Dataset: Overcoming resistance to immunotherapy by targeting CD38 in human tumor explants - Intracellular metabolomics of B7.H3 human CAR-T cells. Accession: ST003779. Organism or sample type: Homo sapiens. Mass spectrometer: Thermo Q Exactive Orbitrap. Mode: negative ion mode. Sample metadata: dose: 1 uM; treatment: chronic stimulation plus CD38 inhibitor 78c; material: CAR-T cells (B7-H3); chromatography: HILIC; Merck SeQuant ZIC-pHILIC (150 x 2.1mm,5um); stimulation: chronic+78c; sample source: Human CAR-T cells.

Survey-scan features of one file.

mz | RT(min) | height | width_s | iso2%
341.072 | 10.70 | 4.4e5 | 38 | -
389.985 | 10.70 | 4.2e5 | 79 | -
285.025 | 10.70 | 3.6e5 | 14 | -
371.974 | 10.70 | 3.4e5 | 73 | -
390.981 | 10.72 | 1.5e6 | 79 | -
245.971 | 10.72 | 3.2e5 | 12 | -
219.051 | 10.72 | 2.9e5 | 14 | -
324.033 | 10.72 | 2.1e5 | 8 | -
546.935 | 10.72 | 1.8e5 | 21 | -
371.025 | 10.73 | 7.6e5 | 13 | -
468.958 | 10.73 | 4.7e5 | 34 | -
386.034 | 10.73 | 2.5e5 | 8 | -
284.973 | 10.73 | 1.9e5 | 13 | -
364.985 | 10.73 | 1.8e5 | 16 | -
302.051 | 10.75 | 1.2e6 | 13 | -
258.061 | 10.75 | 1.2e6 | 11 | -
110.024 | 10.75 | 4.6e5 | 55 | -
113.024 | 10.75 | 3.6e5 | 20 | -
450.947 | 10.75 | 3.0e5 | 26 | -
372.038 | 10.75 | 2.1e5 | 12 | -
170.009 | 10.77 | 6.2e5 | 12 | -
126.019 | 10.77 | 5.5e5 | 14 | -
194.007 | 10.77 | 5.4e5 | 12 | -
182.045 | 10.77 | 2.1e5 | 13 | -
233.999 | 10.77 | 1.9e5 | 8 | -
371.987 | 10.77 | 1.7e5 | 11 | -
226.035 | 10.79 | 7.5e5 | 11 | -
362.036 | 10.79 | 3.0e5 | 11 | -
162.960 | 10.79 | 2.2e5 | 26 | -
198.040 | 10.79 | 2.2e5 | 12 | -
300.036 | 10.79 | 2.2e5 | 26 | -
282.025 | 10.79 | 1.9e5 | 9 | -
144.030 | 10.79 | 1.6e5 | 20 | -
217.035 | 10.81 | 1.5e6 | 14 | -
127.003 | 10.81 | 1.3e6 | 19 | -
377.017 | 10.81 | 9.7e5 | 31 | -
395.027 | 10.81 | 7.6e5 | 31 | -
178.051 | 10.81 | 7.1e5 | 19 | -
160.025 | 10.81 | 3.8e5 | 16 | -
205.035 | 10.81 | 3.5e5 | 14 | -
261.025 | 10.81 | 3.2e5 | 25 | -
369.031 | 10.81 | 3.0e5 | 14 | -
259.022 | 10.81 | 3.0e5 | 18 | -
136.040 | 10.81 | 2.5e5 | 19 | -
212.056 | 10.81 | 2.4e5 | 18 | -
376.020 | 10.81 | 2.2e5 | 33 | -
238.035 | 10.81 | 2.1e5 | 13 | -
198.986 | 10.81 | 2.0e5 | 11 | -
394.031 | 10.81 | 2.0e5 | 9 | -
170.046 | 10.83 | 4.5e5 | 16 | -
249.025 | 10.83 | 3.2e5 | 27 | -
221.030 | 10.83 | 3.0e5 | 20 | -
196.025 | 10.83 | 1.9e5 | 14 | -
194.045 | 10.83 | 1.8e5 | 20 | -
142.014 | 10.85 | 6.0e5 | 13 | -
236.041 | 10.85 | 5.5e5 | 13 | -
333.059 | 10.85 | 4.6e5 | 12 | -
222.040 | 10.85 | 3.0e5 | 15 | -
409.098 | 10.85 | 2.3e5 | 22 | -
351.037 | 10.85 | 2.2e5 | 13 | -
206.030 | 10.87 | 7.1e5 | 13 | -
323.062 | 10.87 | 5.5e5 | 18 | -
168.990 | 10.87 | 4.6e5 | 11 | -
187.024 | 10.87 | 3.5e5 | 19 | -
279.981 | 10.87 | 2.1e5 | 12 | -
333.027 | 10.87 | 2.0e5 | 11 | -
131.035 | 10.87 | 1.8e5 | 14 | -
208.993 | 10.87 | 1.7e5 | 16 | -
236.987 | 10.89 | 1.1e6 | 9 | -
161.045 | 10.89 | 7.7e5 | 12 | -
280.977 | 10.89 | 6.7e5 | 16 | -
362.084 | 10.89 | 6.6e5 | 48 | -
291.083 | 10.89 | 5.4e5 | 14 | -
364.056 | 10.89 | 5.3e5 | 8 | -
407.083 | 10.89 | 4.1e5 | 19 | -
321.063 | 10.89 | 3.7e5 | 7 | -
293.051 | 10.89 | 3.2e5 | 22 | -
299.014 | 10.89 | 2.9e5 | 11 | -
379.068 | 10.89 | 2.7e5 | 12 | -
367.039 | 10.89 | 2.7e5 | 18 | -
235.991 | 10.89 | 2.5e5 | 12 | -
282.033 | 10.89 | 2.3e5 | 13 | -
397.079 | 10.89 | 2.3e5 | 11 | -
242.054 | 10.89 | 2.2e5 | 12 | -
241.030 | 10.89 | 2.1e5 | 12 | -
338.092 | 10.89 | 2.1e5 | 21 | -
531.053 | 10.89 | 2.1e5 | 8 | -
231.014 | 10.89 | 2.0e5 | 15 | -
479.067 | 10.89 | 1.9e5 | 20 | -
169.014 | 10.89 | 1.8e5 | 35 | -
319.011 | 10.89 | 1.8e5 | 8 | -
88.988 | 10.91 | 1.1e6 | 26 | -
363.068 | 10.91 | 1.0e6 | 14 | -
283.029 | 10.91 | 1.0e6 | 12 | -
358.955 | 10.91 | 9.5e5 | 14 | -
361.007 | 10.91 | 8.4e5 | 9 | 27
314.965 | 10.91 | 6.9e5 | 9 | -
174.947 | 10.91 | 6.8e5 | 16 | -
201.037 | 10.91 | 6.7e5 | 9 | -
78.959 | 10.91 | 4.1e5 | 21 | -
359.119 | 10.91 | 2.8e5 | 9 | -
523.068 | 10.91 | 2.7e5 | 11 | -
367.105 | 10.91 | 2.6e5 | 8 | -
436.932 | 10.91 | 2.4e5 | 14 | -
357.959 | 10.91 | 2.4e5 | 14 | -
205.052 | 10.91 | 2.2e5 | 13 | -
234.913 | 10.91 | 2.2e5 | 14 | -
277.032 | 10.91 | 2.1e5 | 11 | -
221.012 | 10.91 | 1.7e5 | 13 | -
215.032 | 10.91 | 1.7e5 | 12 | -
313.968 | 10.91 | 1.6e5 | 12 | -
261.061 | 10.91 | 1.6e5 | 20 | -
279.072 | 10.93 | 9.8e5 | 14 | -
427.036 | 10.93 | 3.3e5 | 14 | -
252.924 | 10.93 | 2.4e5 | 15 | -
360.011 | 10.93 | 2.2e5 | 9 | -
274.056 | 10.93 | 2.1e5 | 14 | -
170.993 | 10.95 | 9.3e5 | 14 | -
124.988 | 10.95 | 5.3e5 | 13 | -
125.024 | 10.95 | 3.4e5 | 18 | -
431.046 | 10.95 | 2.5e5 | 16 | -
527.008 | 10.95 | 2.5e5 | 11 | -
505.013 | 10.95 | 2.2e5 | 13 | -
264.473 | 10.95 | 2.2e5 | 13 | -
295.054 | 10.95 | 1.9e5 | 15 | -
449.031 | 10.95 | 1.8e5 | 12 | -
335.025 | 10.95 | 1.7e5 | 13 | -
263.475 | 10.97 | 1.4e6 | 15 | -
426.022 | 10.97 | 8.4e5 | 14 | -
140.983 | 10.97 | 5.5e5 | 12 | -
461.057 | 10.97 | 4.7e5 | 12 | -
213.051 | 10.97 | 3.7e5 | 13 | -
213.040 | 10.97 | 3.5e5 | 12 | -
259.045 | 10.97 | 3.4e5 | 18 | -
233.030 | 10.97 | 3.3e5 | 23 | -
366.927 | 10.97 | 3.2e5 | 15 | -
257.041 | 10.97 | 2.9e5 | 13 | -
287.953 | 10.97 | 2.5e5 | 16 | -
421.062 | 10.97 | 1.9e5 | 12 | -
279.035 | 10.97 | 1.9e5 | 21 | -
215.019 | 10.97 | 1.8e5 | 25 | -
288.949 | 10.99 | 1.2e6 | 15 | -
257.030 | 10.99 | 6.6e5 | 14 | -
210.972 | 10.99 | 5.5e5 | 19 | -
141.019 | 10.99 | 3.5e5 | 18 | -
445.053 | 10.99 | 3.0e5 | 12 | -
263.040 | 10.99 | 3.0e5 | 19 | -
307.030 | 10.99 | 2.7e5 | 14 | -
558.911 | 10.99 | 2.6e5 | 16 | -
195.029 | 10.99 | 2.6e5 | 12 | -
290.099 | 10.99 | 2.4e5 | 34 | -
229.035 | 10.99 | 2.3e5 | 22 | -
243.014 | 10.99 | 2.2e5 | 21 | -
318.046 | 10.99 | 2.1e5 | 29 | -
545.967 | 10.99 | 2.0e5 | 18 | -
298.913 | 10.99 | 1.9e5 | 26 | -
270.939 | 11.01 | 2.6e5 | 20 | -
154.014 | 11.01 | 1.7e5 | 35 | -
170.997 | 11.01 | 1.6e5 | 23 | -
281.051 | 11.01 | 1.6e5 | 19 | -
185.009 | 11.03 | 1.3e6 | 12 | -
201.004 | 11.03 | 7.2e5 | 12 | -
194.905 | 11.03 | 6.9e5 | 9 | -
247.045 | 11.03 | 4.6e5 | 28 | -
367.052 | 11.03 | 3.7e5 | 13 | -
336.898 | 11.03 | 3.6e5 | 28 | -
272.883 | 11.03 | 2.7e5 | 8 | -
270.025 | 11.03 | 2.3e5 | 9 | -
465.088 | 11.03 | 2.1e5 | 8 | -
135.945 | 11.03 | 1.7e5 | 35 | -
146.993 | 11.05 | 5.1e5 | 7 | -
149.009 | 11.05 | 4.3e5 | 9 | -
273.025 | 11.05 | 4.2e5 | 20 | -
395.063 | 11.05 | 4.2e5 | 7 | -
266.087 | 11.05 | 3.9e5 | 12 | -
181.025 | 11.05 | 2.7e5 | 9 | -
201.040 | 11.05 | 2.7e5 | 10 | -
477.069 | 11.05 | 2.7e5 | 9 | -
301.020 | 11.05 | 1.6e5 | 15 | -
425.038 | 11.07 | 1.1e6 | 5 | -
466.942 | 11.07 | 5.3e5 | 8 | -
389.967 | 11.07 | 4.0e5 | 8 | -
118.014 | 11.07 | 2.1e5 | 12 | -
387.969 | 11.09 | 8.4e5 | 9 | -
183.029 | 11.09 | 2.8e5 | 16 | -
349.021 | 11.09 | 2.8e5 | 8 | -
183.041 | 11.09 | 2.2e5 | 19 | -
278.951 | 11.09 | 1.6e5 | 20 | -
392.015 | 11.11 | 1.1e6 | 12 | -
406.031 | 11.11 | 6.4e5 | 9 | -
395.027 | 11.11 | 6.0e5 | 9 | -
335.157 | 11.11 | 6.0e5 | 14 | -
365.016 | 11.11 | 3.0e5 | 12 | -
326.973 | 11.11 | 2.1e5 | 14 | -
381.048 | 11.11 | 1.8e5 | 13 | -
321.026 | 11.11 | 1.7e5 | 24 | -
311.061 | 11.11 | 1.7e5 | 12 | -
88.988 | 11.12 | 1.1e6 | 5 | -
309.991 | 11.12 | 1.0e6 | 32 | -
328.936 | 11.12 | 2.7e5 | 9 | -
390.954 | 11.12 | 2.7e5 | 15 | -
305.062 | 11.12 | 2.3e5 | 13 | -
135.071 | 11.14 | 5.0e5 | 15 | -
282.019 | 11.14 | 1.9e5 | 9 | -
565.048 | 11.16 | 1.2e6 | 13 | -
402.994 | 11.16 | 4.1e5 | 9 | -
135.047 | 11.16 | 3.2e5 | 10 | -
233.010 | 11.16 | 2.6e5 | 26 | -
135.021 | 11.18 | 3.1e5 | 8 | -
667.023 | 11.18 | 3.0e5 | 12 | -
208.046 | 11.18 | 1.8e5 | 10 | -
312.984 | 11.18 | 1.6e5 | 24 | -
452.993 | 11.20 | 4.7e5 | 10 | -
278.056 | 11.20 | 4.6e5 | 15 | -
105.757 | 11.20 | 4.3e5 | 14 | -
689.006 | 11.20 | 2.7e5 | 10 | -
96.985 | 11.20 | 2.3e5 | 119 | -
710.987 | 11.20 | 2.0e5 | 13 | -
241.000 | 11.20 | 2.0e5 | 14 | -
534.968 | 11.20 | 2.0e5 | 15 | -
76.970 | 11.22 | 1.5e6 | 83 | -
306.939 | 11.22 | 4.4e5 | 15 | -
306.051 | 11.22 | 4.4e5 | 14 | -
445.003 | 11.22 | 4.3e5 | 15 | -
134.047 | 11.22 | 4.0e5 | 33 | -
423.251 | 11.22 | 2.9e5 | 10 | -
735.985 | 11.22 | 2.6e5 | 13 | -
244.970 | 11.22 | 2.5e5 | 14 | -
422.785 | 11.22 | 2.5e5 | 10 | -
704.978 | 11.22 | 2.1e5 | 8 | -
713.505 | 11.22 | 1.6e5 | 13 | -
95.980 | 11.24 | 1.4e6 | 87 | -
279.052 | 11.24 | 1.3e6 | 19 | -
378.036 | 11.24 | 4.4e5 | 17 | -
72.993 | 11.24 | 2.6e5 | 12 | -
422.790 | 11.24 | 2.5e5 | 9 | -
171.139 | 11.24 | 2.5e5 | 10 | -
94.993 | 11.24 | 2.2e5 | 14 | -
84.009 | 11.26 | 6.6e5 | 317 | -
135.022 | 11.26 | 6.0e5 | 16 | -
91.022 | 11.26 | 4.9e5 | 367 | -
474.974 | 11.26 | 3.6e5 | 10 | -
554.080 | 11.26 | 2.9e5 | 5 | -
311.990 | 11.26 | 2.8e5 | 29 | -
172.985 | 11.26 | 2.7e5 | 14 | -
422.049 | 11.26 | 2.6e5 | 14 | -
526.996 | 11.26 | 1.9e5 | 10 | -
135.024 | 11.28 | 1.4e6 | 14 | -
416.039 | 11.28 | 4.0e5 | 16 | -
161.026 | 11.28 | 3.8e5 | 29 | -
72.993 | 11.28 | 2.1e5 | 8 | -
174.946 | 11.28 | 2.0e5 | 32 | -
466.986 | 11.28 | 1.9e5 | 15 | -
500.999 | 11.28 | 1.9e5 | 21 | -
228.984 | 11.28 | 1.9e5 | 17 | -
496.955 | 11.28 | 1.8e5 | 28 | -
350.041 | 11.30 | 6.6e5 | 23 | -
392.027 | 11.30 | 1.7e5 | 10 | -
338.072 | 11.32 | 7.7e5 | 28 | -
96.977 | 11.32 | 7.7e5 | 23 | -
135.025 | 11.32 | 7.6e5 | 28 | -
114.019 | 11.32 | 2.5e5 | 33 | -
200.020 | 11.34 | 9.1e5 | 15 | -
480.981 | 11.34 | 5.3e5 | 22 | -
238.007 | 11.36 | 5.0e5 | 40 | -
206.988 | 11.36 | 4.0e5 | 43 | -
335.073 | 11.36 | 3.4e5 | 16 | -
313.019 | 11.36 | 2.8e5 | 9 | -
333.057 | 11.36 | 2.5e5 | 11 | -
321.046 | 11.38 | 3.5e5 | 26 | -
164.984 | 11.38 | 2.3e5 | 63 | -
94.977 | 11.38 | 2.0e5 | 14 | -
381.047 | 11.38 | 2.0e5 | 8 | -
510.949 | 11.38 | 1.9e5 | 32 | -
185.009 | 11.38 | 1.7e5 | 18 | -
116.959 | 11.40 | 2.0e5 | 176 | -
250.978 | 11.40 | 1.9e5 | 29 | -
241.964 | 11.40 | 1.7e5 | 41 | -
492.938 | 11.40 | 1.6e5 | 27 | -
256.046 | 11.40 | 1.6e5 | 20 | -
389.966 | 11.42 | 4.5e5 | 22 | -
267.035 | 11.42 | 3.6e5 | 11 | -
177.004 | 11.42 | 2.3e5 | 9 | -
247.045 | 11.44 | 2.4e5 | 12 | -
134.989 | 11.44 | 2.0e5 | 19 | -
249.061 | 11.44 | 1.7e5 | 30 | -
259.022 | 11.45 | 4.5e5 | 12 | -
179.019 | 11.45 | 2.9e5 | 15 | -
417.058 | 11.45 | 1.8e5 | 8 | -
94.984 | 11.45 | 1.7e5 | 12 | -
509.058 | 11.45 | 1.7e5 | 15 | -
201.051 | 11.47 | 1.1e6 | 11 | -
466.942 | 11.47 | 5.5e5 | 22 | -
293.051 | 11.47 | 4.4e5 | 29 | -
432.091 | 11.47 | 3.6e5 | 12 | -
310.901 | 11.47 | 2.6e5 | 8 | -
370.868 | 11.47 | 2.4e5 | 11 | -
292.891 | 11.47 | 2.3e5 | 9 | -
245.041 | 11.47 | 2.2e5 | 11 | -
194.939 | 11.47 | 2.0e5 | 28 | -
290.970 | 11.47 | 1.9e5 | 30 | -
135.945 | 11.47 | 1.8e5 | 37 | -
116.928 | 11.47 | 1.8e5 | 49 | -
341.072 | 11.49 | 4.7e5 | 12 | -
194.996 | 11.49 | 2.7e5 | 42 | -
429.088 | 11.49 | 2.1e5 | 12 | -
270.025 | 11.51 | 2.2e5 | 15 | -
421.006 | 11.51 | 2.0e5 | 15 | -
117.019 | 11.55 | 7.0e5 | 28 | -
161.009 | 11.55 | 5.5e5 | 23 | -
135.025 | 11.55 | 5.1e5 | 12 | -
206.030 | 11.55 | 2.8e5 | 13 | -
315.984 | 11.55 | 2.0e5 | 29 | -
263.040 | 11.57 | 2.8e5 | 32 | -
185.045 | 11.57 | 2.1e5 | 18 | -
75.009 | 11.59 | 9.2e5 | 27 | -
316.980 | 11.59 | 8.9e5 | 29 | -
289.067 | 11.59 | 2.8e5 | 9 | -
334.010 | 11.61 | 5.8e5 | 11 | -
335.042 | 11.61 | 5.7e5 | 15 | -
215.019 | 11.61 | 2.4e5 | 19 | -
263.021 | 11.61 | 2.4e5 | 9 | -
257.030 | 11.63 | 8.4e5 | 14 | -
275.040 | 11.63 | 5.4e5 | 25 | -
183.041 | 11.63 | 3.8e5 | 19 | -
227.030 | 11.63 | 3.5e5 | 18 | -
221.975 | 11.63 | 2.3e5 | 11 | -
256.959 | 11.63 | 1.7e5 | 12 | -
222.972 | 11.65 | 8.3e5 | 12 | -
299.953 | 11.65 | 4.8e5 | 11 | -
177.986 | 11.65 | 4.6e5 | 12 | -
378.927 | 11.65 | 2.9e5 | 11 | -
242.030 | 11.65 | 2.6e5 | 13 | -
257.924 | 11.65 | 2.6e5 | 33 | -
365.017 | 11.65 | 2.4e5 | 11 | -
235.045 | 11.67 | 7.2e5 | 19 | -
252.982 | 11.67 | 3.4e5 | 12 | -
129.019 | 11.69 | 1.2e6 | 19 | -
328.925 | 11.69 | 1.7e5 | 30 | -
263.051 | 11.71 | 1.5e6 | 11 | -
219.062 | 11.71 | 1.1e6 | 12 | -
451.072 | 11.71 | 3.3e5 | 16 | -
335.073 | 11.71 | 2.4e5 | 12 | -
364.052 | 11.71 | 1.7e5 | 26 | -
194.905 | 11.73 | 6.0e5 | 32 | -
291.035 | 11.73 | 3.8e5 | 15 | -
276.931 | 11.73 | 3.5e5 | 35 | -
282.993 | 11.73 | 3.0e5 | 25 | -
367.051 | 11.73 | 2.4e5 | 15 | -
301.020 | 11.73 | 2.2e5 | 16 | -
272.883 | 11.73 | 2.0e5 | 21 | -
247.045 | 11.73 | 2.0e5 | 13 | -
265.056 | 11.75 | 7.1e5 | 9 | -
336.898 | 11.75 | 5.3e5 | 33 | -
246.025 | 11.75 | 4.5e5 | 11 | -
309.046 | 11.75 | 4.2e5 | 12 | -
173.957 | 11.75 | 3.7e5 | 37 | -
317.062 | 11.75 | 3.7e5 | 12 | -
343.030 | 11.75 | 3.2e5 | 14 | -
220.936 | 11.75 | 1.7e5 | 28 | -
232.924 | 11.77 | 1.0e6 | 35 | -
258.920 | 11.77 | 8.2e5 | 37 | -
291.088 | 11.77 | 3.1e5 | 12 | -
461.057 | 11.77 | 2.0e5 | 14 | -
205.035 | 11.79 | 1.0e6 | 11 | -
162.960 | 11.79 | 3.0e5 | 29 | -
221.030 | 11.79 | 2.5e5 | 12 | -
320.895 | 11.79 | 2.0e5 | 20 | -
154.998 | 11.79 | 1.8e5 | 13 | -
406.902 | 11.79 | 1.7e5 | 12 | -
122.967 | 11.79 | 1.7e5 | 37 | -
233.030 | 11.81 | 5.3e5 | 16 | -
315.035 | 11.81 | 1.7e5 | 14 | -
361.041 | 11.81 | 1.6e5 | 14 | -
305.051 | 11.83 | 1.2e6 | 11 | -
251.003 | 11.83 | 3.4e5 | 8 | -
298.913 | 11.83 | 3.2e5 | 27 | -
416.977 | 11.83 | 2.6e5 | 6 | -
235.026 | 11.83 | 2.3e5 | 11 | -
267.035 | 11.83 | 1.9e5 | 15 | -
384.066 | 11.83 | 1.8e5 | 9 | -
477.068 | 11.83 | 1.7e5 | 13 | -
468.958 | 11.85 | 7.2e5 | 8 | -
157.014 | 11.85 | 6.8e5 | 12 | -
269.014 | 11.85 | 6.5e5 | 9 | -
187.024 | 11.85 | 6.3e5 | 11 | -
113.024 | 11.85 | 4.4e5 | 15 | -
85.029 | 11.85 | 3.9e5 | 15 | -
231.014 | 11.85 | 3.1e5 | 12 | -
398.967 | 11.85 | 2.5e5 | 11 | -
201.051 | 11.85 | 2.5e5 | 21 | -
494.954 | 11.85 | 2.4e5 | 8 | -
279.035 | 11.85 | 2.2e5 | 14 | -
467.962 | 11.85 | 1.7e5 | 8 | -
380.905 | 11.85 | 1.6e5 | 33 | -
340.930 | 11.87 | 3.9e5 | 11 | -
175.025 | 11.87 | 3.1e5 | 35 | -
381.078 | 11.87 | 1.7e5 | 19 | -
229.082 | 11.88 | 3.7e5 | 12 | -
150.962 | 11.88 | 3.0e5 | 5 | -
